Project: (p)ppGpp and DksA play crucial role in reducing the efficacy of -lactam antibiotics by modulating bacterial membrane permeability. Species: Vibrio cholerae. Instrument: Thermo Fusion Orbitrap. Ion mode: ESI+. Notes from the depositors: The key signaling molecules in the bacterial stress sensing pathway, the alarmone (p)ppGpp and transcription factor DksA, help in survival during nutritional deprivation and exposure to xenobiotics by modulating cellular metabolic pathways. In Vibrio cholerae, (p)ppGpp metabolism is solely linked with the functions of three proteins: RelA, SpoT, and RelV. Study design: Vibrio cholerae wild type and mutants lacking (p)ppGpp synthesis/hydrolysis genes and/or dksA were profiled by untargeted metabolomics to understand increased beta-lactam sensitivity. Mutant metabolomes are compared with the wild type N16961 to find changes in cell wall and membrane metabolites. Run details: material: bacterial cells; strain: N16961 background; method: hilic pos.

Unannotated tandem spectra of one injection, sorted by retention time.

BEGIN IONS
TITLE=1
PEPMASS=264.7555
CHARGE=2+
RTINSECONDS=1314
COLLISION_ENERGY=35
51.0286 8
60.5054 6
86.4388 8
87.5565 7
89.0778 7
91.0159 6
96.9963 7
105.8061 8
112.8963 52
114.2733 7
114.8934 100
115.5379 8
116.8913 20
126.5605 9
152.4668 7
221.0504 7
277.3984 9
328.7356 8
413.3556 8
499.0629 9
END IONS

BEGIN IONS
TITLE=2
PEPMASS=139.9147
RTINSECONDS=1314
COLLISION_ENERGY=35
60.0588 74
69.0337 100
99.4147 69
115.1949 68
126.4042 70
134.4273 63
134.7726 70
138.3454 70
END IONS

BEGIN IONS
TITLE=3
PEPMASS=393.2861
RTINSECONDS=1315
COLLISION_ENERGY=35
57.9576 8
98.0567 9
112.8962 61
148.1958 9
209.7990 9
256.1923 8
302.1873 11
376.2611 100
END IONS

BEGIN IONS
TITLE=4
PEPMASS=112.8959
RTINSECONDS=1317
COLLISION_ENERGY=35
51.4936 19
69.0581 15
70.8390 18
101.4232 16
102.2681 15
112.8962 100
END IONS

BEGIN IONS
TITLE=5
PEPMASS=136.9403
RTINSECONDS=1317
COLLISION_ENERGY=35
81.0702 100
84.7449 71
109.7532 65
122.2547 67
131.1243 66
END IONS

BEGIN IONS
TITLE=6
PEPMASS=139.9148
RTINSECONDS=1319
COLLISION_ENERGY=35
54.0453 38
63.0535 38
64.0245 40
65.0549 39
69.0337 100
83.1082 41
110.8743 34
END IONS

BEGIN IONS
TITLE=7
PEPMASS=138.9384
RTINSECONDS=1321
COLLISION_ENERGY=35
56.6462 27
60.7090 31
63.6186 24
69.0337 100
93.7824 25
97.5924 27
120.6882 24
END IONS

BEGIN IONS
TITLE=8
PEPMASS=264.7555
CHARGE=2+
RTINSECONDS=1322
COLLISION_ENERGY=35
65.0631 7
70.3793 7
71.5907 8
76.8297 7
85.1016 7
106.3830 8
112.8961 70
114.8935 100
116.8913 12
137.5777 8
149.9685 9
149.9755 10
149.9838 11
149.9991 9
153.6627 8
154.2778 8
286.4211 8
318.7440 9
370.8334 8
377.3086 9
394.6382 8
421.7029 9
END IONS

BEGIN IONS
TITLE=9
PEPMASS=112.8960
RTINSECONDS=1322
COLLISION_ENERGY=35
55.0138 16
70.0653 16
75.9552 14
77.0633 16
112.8963 100
END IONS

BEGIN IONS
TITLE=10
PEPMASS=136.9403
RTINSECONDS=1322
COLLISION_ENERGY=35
62.0889 50
81.0703 100
84.8749 43
END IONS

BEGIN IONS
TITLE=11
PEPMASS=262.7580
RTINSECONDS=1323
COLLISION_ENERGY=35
59.0493 8
60.0527 6
112.8962 100
114.8936 58
END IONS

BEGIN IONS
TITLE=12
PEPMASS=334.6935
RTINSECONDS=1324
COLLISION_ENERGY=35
50.6124 4
51.4955 3
62.4770 3
72.1391 4
112.8962 100
118.5592 4
127.8366 4
134.2997 4
167.6636 4
303.3564 4
303.6570 4
END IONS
